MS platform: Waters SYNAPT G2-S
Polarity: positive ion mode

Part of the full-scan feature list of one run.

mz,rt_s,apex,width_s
456.261,247,1.9e3,41
393.718,247,1.2e3,29
407.229,247,1.1e3,26
435.231,247,8.5e2,43
639.310,247,8.1e2,17
497.099,247,7.5e2,33
192.948,247,7.4e2,38
141.959,247,6.4e2,41
230.096,251,7.8e3,22
520.931,251,6.1e3,21
434.716,251,4.8e3,21
521.238,251,3.4e3,46
382.728,251,2.5e3,29
412.556,251,2.2e3,42
211.144,251,1.5e3,17
489.231,251,1.5e3,29
208.943,251,1.5e3,62
550.269,251,1.4e3,33
151.922,251,1.2e3,198
175.072,251,9.8e2,26
100.957,251,7.8e2,134
149.907,251,7.1e2,59
302.195,255,7.3e3,26
229.154,255,3.4e3,38
428.230,255,3.2e3,21
306.657,255,1.4e3,38
439.013,255,1.4e3,42
420.542,255,1.2e3,55
437.214,255,1.2e3,34
369.221,255,1.2e3,62
616.317,255,9.9e2,41
402.208,255,9.0e2,33
462.084,255,8.7e2,37
102.013,255,6.5e2,29
840.075,259,4.3e3,68
431.530,259,1.0e3,54
812.622,259,8.3e2,21
544.271,259,7.6e2,38
243.044,264,8.8e3,16
207.113,264,8.6e3,21
830.123,264,8.1e3,50
205.097,264,5.7e3,12
210.052,264,3.4e3,12
846.089,264,3.1e3,43
332.207,264,2.8e3,21
653.324,264,1.3e3,21
613.300,268,5.2e3,21
434.223,268,4.6e3,30
388.205,268,2.4e3,33
647.320,268,2.1e3,47
494.259,268,1.4e3,24
422.233,268,1.1e3,37
602.311,268,9.5e2,30
827.386,271,4.7e3,26
245.058,271,3.0e3,29
285.098,271,2.1e3,35
604.286,271,2.1e3,68
517.262,271,1.6e3,64
493.017,271,1.4e3,59
632.326,271,1.3e3,33
588.032,271,7.3e2,26
824.115,276,4.8e3,22
639.202,276,4.5e3,17
461.081,276,3.9e3,54
271.116,276,3.4e3,17
451.231,276,3.0e3,37
477.046,276,2.3e3,54
315.108,276,1.8e3,30
487.247,276,1.1e3,55
457.109,280,7.0e3,47
626.336,280,5.1e3,14
479.092,280,4.6e3,38
420.039,280,3.1e3,64
538.781,280,2.9e3,42
608.304,280,2.4e3,30
825.370,280,1.9e3,21
634.326,280,1.6e3,25
359.132,280,8.6e2,33
578.954,285,8.0e3,26
520.931,285,7.4e3,12
521.599,285,2.3e3,33
586.281,285,1.9e3,52
502.263,285,1.4e3,52
235.061,285,1.2e3,47
444.242,285,1.2e3,42
489.254,285,1.1e3,43
639.319,285,1.0e3,30
490.744,289,2.5e3,33
114.092,289,2.0e3,21
675.322,289,1.4e3,35
530.614,294,7.2e3,21
383.207,294,7.2e3,12
510.941,294,6.4e3,17
421.217,294,4.1e3,16
537.276,294,3.1e3,33
430.216,294,2.1e3,47
497.113,294,2.0e3,30
471.247,294,1.4e3,35
147.077,294,1.3e3,63
599.277,294,1.2e3,35
605.293,294,1.1e3,26
521.260,297,6.0e3,38
579.280,297,6.0e3,17
229.154,297,4.0e3,26
116.071,297,3.7e3,33
434.965,297,2.6e3,21
514.290,297,2.2e3,21
568.290,297,2.0e3,35
580.280,297,1.7e3,51
363.161,297,1.6e3,21
562.285,297,1.5e3,26
539.266,297,1.1e3,26
496.258,297,1.0e3,35
551.297,301,5.4e3,16
465.277,301,3.2e3,42
648.299,301,3.1e3,21
642.303,301,2.7e3,21
525.279,301,2.1e3,43
573.274,301,2.1e3,64
657.330,301,1.4e3,25
327.089,306,3.4e3,16
646.329,306,2.7e3,21
341.181,306,1.7e3,21
458.247,306,1.4e3,30
225.109,306,1.4e3,59
616.306,306,1.4e3,42
538.264,306,1.2e3,42
475.124,306,1.0e3,38
567.275,310,4.1e3,51
491.247,310,2.6e3,35
626.308,310,1.7e3,26
535.264,310,1.7e3,42
436.742,310,1.6e3,38
431.226,310,1.2e3,42
549.264,310,1.2e3,35
536.282,315,3.1e3,26
542.799,315,2.7e3,17
129.103,315,2.2e3,249
576.294,315,1.5e3,35
522.265,315,1.4e3,38
519.113,315,1.4e3,59
546.283,315,1.4e3,51
461.241,315,1.3e3,22
565.294,315,1.3e3,30
723.339,315,1.2e3,30
213.123,315,1.1e3,25
133.086,318,6.8e3,21
474.751,318,3.6e3,33
720.344,318,1.8e3,26
601.308,318,1.8e3,33
571.307,318,1.8e3,38
653.307,318,1.4e3,64
136.076,318,1.4e3,115
537.261,318,1.3e3,51
593.287,318,1.3e3,43
594.295,318,1.1e3,42
487.247,323,3.1e3,33
567.289,323,2.8e3,38
383.227,323,2.3e3,33
646.284,323,2.2e3,33
446.235,323,2.0e3,26
632.297,323,1.7e3,42
501.272,323,1.5e3,25
445.248,323,1.4e3,38
516.265,323,1.3e3,59
779.354,323,1.2e3,35
570.283,323,1.2e3,35
658.834,327,6.4e3,51
465.249,327,4.3e3,38
494.257,327,3.9e3,51
480.242,327,3.4e3,26
601.330,327,2.8e3,16
536.271,327,2.0e3,59
490.266,327,1.9e3,63
456.241,327,1.6e3,42
609.290,327,1.6e3,30
599.616,327,1.5e3,42
569.289,327,1.5e3,37
696.335,327,1.4e3,21
503.249,327,1.4e3,52
415.223,327,1.3e3,63
214.917,327,9.3e2,56
439.099,331,7.9e3,16
246.123,331,7.0e3,12
531.272,331,6.7e3,35
521.270,331,4.0e3,21
582.301,331,2.7e3,47
722.862,331,2.5e3,37
680.334,331,2.5e3,51
643.287,331,2.2e3,26
640.325,331,2.1e3,47
541.283,331,1.8e3,38
588.286,331,1.8e3,85
379.194,331,1.7e3,38
526.268,331,1.6e3,94
753.812,331,1.5e3,30
492.269,331,1.4e3,21
563.288,331,1.4e3,30
574.772,331,1.3e3,21
684.337,331,1.2e3,42
